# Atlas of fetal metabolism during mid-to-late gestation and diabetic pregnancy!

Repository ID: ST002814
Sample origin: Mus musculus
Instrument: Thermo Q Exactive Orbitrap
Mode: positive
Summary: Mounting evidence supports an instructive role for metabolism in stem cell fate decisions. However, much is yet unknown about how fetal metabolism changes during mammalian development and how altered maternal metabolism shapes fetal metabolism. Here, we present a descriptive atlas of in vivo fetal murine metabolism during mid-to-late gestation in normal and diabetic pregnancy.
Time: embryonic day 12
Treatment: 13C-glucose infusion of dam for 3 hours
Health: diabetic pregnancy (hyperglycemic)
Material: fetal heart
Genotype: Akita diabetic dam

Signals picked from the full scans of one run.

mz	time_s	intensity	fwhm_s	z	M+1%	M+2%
212.086	325	1.8e5	44	-	-	-
175.071	325	1.7e5	25	1	10	-
282.083	325	1.6e5	25	1	15	-
212.126	325	1.5e5	38	-	-	-
455.180	325	1.5e5	28	1	20	-
529.218	325	9.7e4	15	-	-	-
215.094	325	9.1e4	50	-	-	-
396.108	325	7.8e4	15	-	-	-
278.123	325	7.6e4	22	-	-	-
212.111	325	7.1e4	47	-	-	-
212.081	325	7.1e4	38	-	-	-
206.139	325	6.2e4	28	-	-	-
222.097	325	6.1e4	38	-	-	-
284.143	325	3.7e4	22	-	-	-
238.128	325	3.3e4	31	-	-	-
359.184	325	3.3e4	19	-	-	-
578.177	325	3.2e4	19	-	-	-
279.126	325	2.5e4	15	-	-	-
373.136	325	2.2e4	28	-	-	-
129.102	325	2.0e4	22	-	-	-
224.112	328	1.5e5	35	-	-	-
210.043	328	1.5e5	28	-	-	-
213.094	328	1.2e5	70	-	-	-
330.130	328	9.0e4	15	-	-	-
100.040	328	5.3e4	25	-	-	-
212.054	328	5.2e4	31	-	-	-
166.107	328	4.3e4	50	-	-	-
277.085	328	4.1e4	31	-	-	-
218.113	328	3.9e4	31	-	-	-
292.150	328	3.4e4	12	-	-	-
327.121	328	3.4e4	15	-	-	-
600.159	328	2.7e4	15	-	-	-
198.124	328	2.3e4	34	-	-	-
493.170	328	1.9e4	15	-	-	-
439.210	328	1.7e4	25	-	-	-
280.162	328	1.7e4	15	-	-	-
155.010	328	1.6e4	12	-	-	-
104.059	328	1.4e4	19	-	-	-
118.100	331	1.9e5	19	-	-	-
356.217	331	1.5e5	25	1	21	-
188.091	331	1.4e5	25	1	16	-
487.177	331	1.1e5	22	1	23	-
616.175	331	1.0e5	98	-	-	-
118.050	331	8.4e4	25	-	-	-
212.077	331	5.7e4	47	-	-	-
190.098	331	4.7e4	25	-	-	-
416.088	331	3.8e4	22	-	-	-
212.078	331	3.3e4	25	-	-	-
177.087	331	2.9e4	28	-	-	-
312.165	331	2.7e4	15	-	-	-
120.093	331	2.7e4	22	-	-	-
155.056	331	2.5e4	22	-	-	-
164.074	331	2.4e4	15	-	-	-
250.139	331	1.8e4	22	-	-	-
81.045	331	1.7e4	44	-	-	-
235.128	331	1.6e4	12	-	-	-
213.159	331	1.5e4	19	-	-	-
104.082	331	1.4e4	13	-	-	-
282.119	334	1.6e5	22	1	11	-
194.102	334	1.5e5	25	-	-	-
358.106	334	1.4e5	22	1	20	-
118.120	334	1.4e5	19	-	-	-
482.154	334	8.1e4	25	-	-	-
589.219	334	8.0e4	28	1	26	-
212.012	334	6.9e4	50	-	-	-
118.054	334	6.3e4	16	-	-	-
212.116	334	6.1e4	60	-	-	-
399.357	334	5.9e4	19	-	-	-
733.254	334	5.5e4	19	1	51	-
217.068	334	5.1e4	25	-	-	-
212.051	334	4.8e4	57	-	-	-
376.116	334	4.5e4	34	-	-	-
187.071	334	4.5e4	22	-	-	-
286.114	334	4.4e4	37	-	-	-
212.108	334	4.4e4	31	-	-	-
244.111	334	3.3e4	22	-	-	-
500.296	334	3.2e4	19	-	-	-
306.190	334	2.8e4	22	-	-	-
196.097	334	2.5e4	28	-	-	-
622.140	334	2.4e4	19	-	-	-
384.178	334	2.0e4	25	-	-	-
84.081	334	1.7e4	19	-	-	-
232.025	334	1.5e4	13	-	-	-
231.143	334	1.5e4	16	-	-	-
235.117	334	1.2e4	16	-	-	-
212.064	337	9.5e4	34	-	-	-
269.135	337	8.4e4	16	-	-	-
266.074	337	8.2e4	22	-	-	-
267.058	337	8.0e4	22	-	-	-
244.128	337	6.9e4	25	-	-	-
341.173	337	5.9e4	19	-	-	-
255.120	337	4.1e4	16	-	-	-
395.141	337	4.0e4	19	-	-	-
611.202	337	3.6e4	28	-	-	-
352.170	337	3.5e4	16	-	-	-
171.089	337	3.1e4	16	-	-	-
235.092	337	2.6e4	28	-	-	-
162.050	337	2.2e4	13	-	-	-
274.175	337	1.8e4	13	-	-	-
504.136	337	1.5e4	13	-	-	-
180.102	337	1.2e4	25	-	-	-
70.066	341	1.1e5	9	-	-	-
422.181	341	4.3e4	28	-	-	-
216.123	341	3.9e4	31	-	-	-
478.146	341	2.4e4	16	-	-	-
167.091	341	1.6e4	13	-	-	-
316.115	344	1.1e5	16	-	-	-
203.102	344	6.6e4	35	-	-	-
786.162	344	6.0e4	22	1	39	-
147.076	344	5.2e4	60	-	-	-
359.155	344	4.2e4	13	-	-	-
181.049	344	3.4e4	29	-	-	-
477.161	344	3.1e4	22	-	-	-
404.147	344	2.2e4	28	-	-	-
380.191	344	2.1e4	158	-	-	-
133.079	344	1.9e4	31	-	-	-
185.165	344	1.9e4	19	-	-	-
267.119	347	1.3e5	22	-	-	-
203.139	347	1.1e5	25	-	-	-
381.179	347	4.8e4	25	-	-	-
240.108	347	2.7e4	22	-	-	-
808.143	347	1.9e4	16	-	-	-
146.165	347	1.5e4	13	-	-	-
189.123	350	2.2e5	25	-	-	-
115.050	350	1.2e5	29	-	-	-
422.158	350	7.2e4	35	-	-	-
257.074	350	4.9e4	28	-	-	-
397.341	350	4.6e4	38	-	-	-
190.012	350	4.6e4	25	-	-	-
224.091	350	3.3e4	35	-	-	-
468.161	350	2.9e4	19	-	-	-
355.204	350	2.8e4	22	-	-	-
206.066	350	1.9e4	19	-	-	-
428.237	350	1.8e4	12	-	-	-
174.038	353	1.4e5	29	-	-	-
248.123	353	1.2e5	22	-	-	-
160.034	353	1.1e5	29	-	-	-
731.238	353	8.5e4	25	-	-	-
211.105	353	5.9e4	16	-	-	-
163.039	353	5.0e4	32	-	-	-
371.121	353	4.7e4	29	-	-	-
368.165	353	3.2e4	13	-	-	-
155.042	353	2.7e4	16	-	-	-
212.138	353	2.5e4	19	-	-	-
216.086	353	2.3e4	25	-	-	-
286.175	356	1.2e5	38	1	21	-
309.147	356	1.1e5	32	-	-	-
120.084	356	8.9e4	25	-	-	-
253.115	356	6.6e4	19	-	-	-
498.280	356	6.2e4	25	-	-	-
154.026	356	5.8e4	22	-	-	-
147.044	356	5.3e4	16	-	-	-
387.142	356	4.8e4	16	-	-	-
119.049	356	4.7e4	16	-	-	-
602.358	356	2.7e4	16	-	-	-
279.100	356	2.6e4	16	-	-	-
106.086	356	2.5e4	130	-	-	-
395.325	356	2.3e4	16	-	-	-
350.154	356	2.2e4	29	-	-	-
216.066	356	2.1e4	32	-	-	-
752.365	356	2.0e4	16	-	-	-
445.164	359	2.2e5	32	1	18	-
165.054	359	2.1e5	26	-	-	-
116.081	359	1.3e5	32	-	-	-
354.201	359	1.3e5	35	-	-	-
198.089	359	1.3e5	22	-	-	-
226.045	359	1.0e5	22	-	-	-
272.079	359	8.0e4	26	-	-	-
119.078	359	4.9e4	16	-	-	-
260.196	359	4.3e4	32	-	-	-
204.063	359	4.0e4	16	-	-	-
231.062	359	3.1e4	19	-	-	-
364.091	359	2.6e4	16	-	-	-
437.131	359	2.5e4	16	-	-	-
190.126	359	2.3e4	22	-	-	-
168.069	359	2.0e4	82	-	-	-
74.097	359	1.8e4	73	-	-	-
343.233	363	1.8e5	22	1	21	-
284.098	363	1.2e5	35	-	-	-
161.092	363	1.1e5	26	-	-	-
254.123	363	9.9e4	29	-	-	-
306.080	363	7.6e4	22	-	-	-
329.163	363	7.4e4	29	-	-	-
288.202	363	4.8e4	32	-	-	-
393.168	363	4.7e4	35	-	-	-
732.238	363	4.2e4	22	-	-	-
399.161	363	2.9e4	16	-	-	-
461.137	363	2.8e4	22	-	-	-
188.035	366	1.6e5	20	-	-	-
172.120	366	1.3e5	22	-	-	-
157.097	366	7.2e4	38	-	-	-
209.068	366	6.2e4	80	-	-	-
97.992	366	2.3e4	29	-	-	-
143.081	369	2.0e5	26	-	-	-
201.123	369	9.6e4	26	-	-	-
116.097	369	8.8e4	17	-	-	-
386.098	369	5.9e4	19	-	-	-
123.040	369	4.8e4	77	-	-	-
433.330	369	4.0e4	80	-	-	-
100.112	369	2.7e4	108	-	-	-
364.116	373	1.6e5	23	-	-	-
369.212	373	1.0e5	29	-	-	-
162.150	373	8.7e4	19	-	-	-
160.160	373	8.2e4	23	-	-	-
160.116	373	7.3e4	23	-	-	-
219.133	373	4.3e4	35	-	-	-
160.139	376	2.0e5	29	-	-	-
160.157	376	1.5e5	33	-	-	-
130.159	376	1.1e5	33	-	-	-
213.063	376	1.0e5	16	-	-	-
167.154	376	7.8e4	26	-	-	-
313.175	376	6.8e4	298	-	-	-
91.286	376	5.5e4	16	-	-	-
247.129	376	4.3e4	39	-	-	-
85.027	376	3.0e4	19	-	-	-
230.114	376	2.6e4	49	-	-	-
298.273	376	2.4e4	39	-	-	-
161.130	379	1.3e5	23	-	-	-
212.105	379	1.2e5	20	-	-	-
385.128	379	9.7e4	23	-	-	-
181.008	379	8.7e4	23	-	-	-
408.165	379	7.3e4	16	-	-	-
102.092	379	6.5e4	36	-	-	-
221.018	379	6.5e4	20	-	-	-
165.113	379	4.6e4	39	-	-	-
362.120	379	4.3e4	13	-	-	-
85.028	379	2.5e4	13	-	-	-
269.039	382	2.2e5	23	-	-	-
199.036	382	1.7e5	23	-	-	-
152.047	382	1.0e5	1137	-	-	-
480.127	382	9.3e4	20	-	-	-
160.105	382	8.1e4	29	-	-	-
291.021	382	6.6e4	16	-	-	-
144.102	382	6.2e4	36	-	-	-
192.123	382	5.3e4	17	-	-	-
504.322	382	5.0e4	26	-	-	-
83.061	382	4.6e4	39	-	-	-
386.194	382	3.7e4	20	-	-	-
357.212	382	3.2e4	30	-	-	-
104.059	382	2.7e4	48	-	-	-
262.128	386	1.2e5	23	-	-	-
162.095	386	1.1e5	39	-	-	-
154.044	386	4.4e4	153	-	-	-
330.169	386	3.1e4	42	-	-	-
162.059	389	1.6e5	30	-	-	-
408.143	389	1.4e5	26	1	19	-
350.121	389	1.1e5	29	1	18	-
210.076	389	8.6e4	20	-	-	-
209.073	389	7.6e4	17	-	-	-
260.074	389	7.3e4	33	-	-	-
413.097	389	6.2e4	20	-	-	-
342.201	389	5.9e4	23	-	-	-
352.101	389	5.0e4	33	-	-	-
276.195	389	5.0e4	254	-	-	-
430.124	389	4.8e4	20	-	-	-
292.035	389	4.5e4	20	-	-	-
344.089	389	3.6e4	20	-	-	-
414.139	389	3.5e4	26	-	-	-
206.062	389	3.4e4	29	-	-	-
329.041	389	3.2e4	23	-	-	-
162.169	392	1.4e5	26	-	-	-
281.266	392	1.1e5	39	-	-	-
717.059	392	1.1e5	13	-	-	-
289.048	392	1.0e5	23	-	-	-
220.081	392	9.6e4	23	-	-	-
299.305	392	9.0e4	26	-	-	-
297.290	392	8.2e4	33	-	-	-
220.117	392	6.8e4	22	-	-	-
307.059	392	4.8e4	16	-	-	-
238.092	392	4.5e4	29	-	-	-
141.999	392	4.4e4	19	-	-	-
380.096	392	4.0e4	22	-	-	-
129.066	392	3.7e4	45	-	-	-
225.073	392	3.7e4	16	-	-	-
400.116	392	3.5e4	19	-	-	-
298.096	392	3.4e4	45	-	-	-
144.065	392	3.3e4	45	-	-	-
204.087	392	3.2e4	39	-	-	-
167.070	392	2.5e4	13	-	-	-
266.123	392	2.5e4	29	-	-	-
410.122	392	2.5e4	13	-	-	-
199.169	392	2.3e4	35	-	-	-
218.102	392	2.3e4	29	-	-	-
278.247	392	2.3e4	13	-	-	-
104.083	392	2.3e4	32	-	-	-
152.128	392	1.8e4	36	-	-	-
212.128	396	1.9e5	23	-	-	-
713.065	396	1.8e5	13	-	-	-
711.069	396	1.6e5	13	-	-	-
715.063	396	1.6e5	13	-	-	-
322.106	396	7.8e4	19	-	-	-
356.090	396	6.2e4	16	-	-	-
190.082	396	3.9e4	16	-	-	-
543.163	396	3.6e4	13	-	-	-
390.132	396	3.6e4	20	-	-	-
142.086	396	3.1e4	39	-	-	-
243.137	396	2.9e4	26	-	-	-
191.110	396	2.1e4	32	-	-	-
374.101	396	1.9e4	16	-	-	-
118.069	396	1.8e4	16	-	-	-
332.185	396	1.6e4	29	-	-	-
212.059	399	1.3e5	16	-	-	-
332.075	399	1.3e5	22	-	-	-
257.124	399	1.1e5	22	-	-	-
189.106	399	8.7e4	26	-	-	-
212.081	399	7.1e4	36	-	-	-
248.112	399	6.3e4	22	-	-	-
195.088	399	5.5e4	91	-	-	-
440.205	399	3.7e4	74	-	-	-
230.121	399	3.6e4	48	-	-	-
497.201	399	3.3e4	22	-	-	-
224.055	399	3.2e4	16	-	-	-
188.128	399	3.0e4	32	-	-	-
165.076	399	2.8e4	26	-	-	-
172.097	399	2.5e4	36	-	-	-
274.176	399	2.5e4	29	-	-	-
518.198	399	2.3e4	16	-	-	-
251.054	399	2.3e4	29	-	-	-
183.040	399	2.1e4	16	-	-	-
188.092	399	1.7e4	22	-	-	-
134.081	402	1.8e5	29	-	-	-
275.093	402	1.7e5	22	-	-	-
256.121	402	1.4e5	22	-	-	-
261.138	402	1.3e5	22	-	-	-
515.187	402	1.3e5	22	1	46	24
200.113	402	1.0e5	26	-	-	-
287.135	402	9.5e4	22	-	-	-
574.093	402	6.8e4	19	-	-	-
521.208	402	6.6e4	19	-	-	-
493.205	402	6.2e4	22	-	-	-
212.052	402	6.2e4	32	-	-	-
485.177	402	5.9e4	22	-	-	-
309.116	402	5.0e4	22	-	-	-
463.194	402	4.9e4	19	1	43	-
292.102	402	4.7e4	19	-	-	-
279.106	402	4.5e4	16	-	-	-
218.044	402	4.2e4	29	-	-	-
212.140	402	3.8e4	26	-	-	-
499.225	402	3.6e4	19	-	-	-
494.208	402	3.4e4	19	-	-	-
491.197	402	3.3e4	22	-	-	-
486.180	402	3.3e4	16	-	-	-
264.107	402	3.3e4	26	-	-	-
216.086	402	3.2e4	29	-	-	-
290.063	402	3.2e4	22	-	-	-
206.133	402	3.0e4	19	-	-	-
187.107	402	3.0e4	26	-	-	-
196.080	402	2.7e4	35	-	-	-
488.187	402	2.6e4	12	-	-	-
466.205	402	2.6e4	12	-	-	-
186.096	402	2.5e4	19	-	-	-
469.215	402	2.5e4	19	-	-	-
326.082	402	2.3e4	16	-	-	-
220.064	402	2.3e4	19	-	-	-
166.086	402	1.8e4	22	-	-	-
143.107	402	1.6e4	19	-	-	-
226.107	402	1.4e4	26	-	-	-
277.099	405	1.9e5	22	-	-	-
212.084	405	1.8e5	35	-	-	-
212.086	405	1.7e5	29	-	-	-
307.110	405	1.3e5	22	1	30	-
276.096	405	1.3e5	22	-	-	-
208.078	405	1.2e5	19	1	20	-
320.074	405	8.9e4	22	-	-	-
416.156	405	7.0e4	19	-	-	-
278.103	405	6.4e4	19	-	-	-
221.042	405	5.6e4	22	-	-	-
176.128	405	4.8e4	25	-	-	-
314.084	405	4.6e4	19	-	-	-
278.019	405	4.6e4	19	-	-	-
326.094	405	4.5e4	22	-	-	-
240.117	405	4.5e4	25	-	-	-
246.181	405	4.3e4	22	-	-	-
210.085	405	4.1e4	19	-	-	-
120.073	405	4.1e4	16	-	-	-
302.144	405	3.7e4	16	-	-	-
245.113	405	3.7e4	42	-	-	-
235.100	405	3.5e4	19	-	-	-
375.116	405	3.2e4	12	-	-	-
205.118	405	3.2e4	22	-	-	-
260.171	405	3.2e4	19	-	-	-
237.107	405	3.1e4	19	-	-	-
296.083	405	2.8e4	16	-	-	-
219.097	405	2.7e4	29	-	-	-
236.104	405	2.5e4	19	-	-	-
186.123	405	2.3e4	22	-	-	-
293.073	405	2.3e4	12	-	-	-
411.160	405	2.2e4	12	-	-	-
156.101	405	1.4e4	26	-	-	-
268.103	405	1.4e4	26	-	-	-
193.094	408	1.7e5	80	-	-	-
164.029	408	1.4e5	19	-	-	-
212.104	408	1.4e5	19	-	-	-
213.094	408	1.3e5	54	-	-	-
234.097	408	9.5e4	25	-	-	-
358.196	408	8.5e4	19	-	-	-
204.098	408	5.8e4	29	-	-	-
310.112	408	4.9e4	22	-	-	-
406.131	408	3.7e4	19	-	-	-
198.043	408	2.9e4	16	-	-	-
